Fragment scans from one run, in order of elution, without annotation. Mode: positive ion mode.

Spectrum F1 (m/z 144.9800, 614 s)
121.9659 -> 100
62.9294 -> 18
103.9554 -> 12
144.9818 -> 4

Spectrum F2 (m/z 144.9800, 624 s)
121.9659 -> 100
62.9293 -> 18
103.9555 -> 14

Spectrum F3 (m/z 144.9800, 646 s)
121.9659 -> 100
62.9294 -> 19
103.9553 -> 16
144.9819 -> 4

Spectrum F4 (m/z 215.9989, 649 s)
87.9772 -> 100
173.9883 -> 32
84.1054 -> 12

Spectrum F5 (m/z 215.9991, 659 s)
87.9769 -> 100
173.9887 -> 68
92.9501 -> 19
91.9106 -> 17
103.8821 -> 16
60.0727 -> 14
73.8994 -> 13

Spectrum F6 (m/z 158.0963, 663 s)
158.0962 -> 100
90.9765 -> 41
91.9124 -> 5

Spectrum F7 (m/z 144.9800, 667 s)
121.9659 -> 100
62.9294 -> 22
103.9554 -> 15
144.9819 -> 4

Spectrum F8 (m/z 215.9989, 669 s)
87.9769 -> 100
173.9884 -> 43
66.0737 -> 8

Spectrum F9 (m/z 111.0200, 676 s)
70.0653 -> 100
69.0450 -> 92
83.0605 -> 82

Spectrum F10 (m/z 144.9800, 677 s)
121.9660 -> 100
62.9294 -> 20
103.9554 -> 13
144.9823 -> 4

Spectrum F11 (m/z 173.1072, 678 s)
173.1068 -> 100
132.0808 -> 1

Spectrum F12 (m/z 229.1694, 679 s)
229.1696 -> 100
175.7827 -> 3
100.9176 -> 2
56.0024 -> 2

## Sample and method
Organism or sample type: Rattus norvegicus
Acquired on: Q Exactive
Material: cecum
Setting: site NY
Extract: 50% MeOH
Method: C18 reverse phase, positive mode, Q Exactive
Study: CMI - SEED - Cecum Metabolomics
Keywords: rat, cecum, SEED, CMI
Accession: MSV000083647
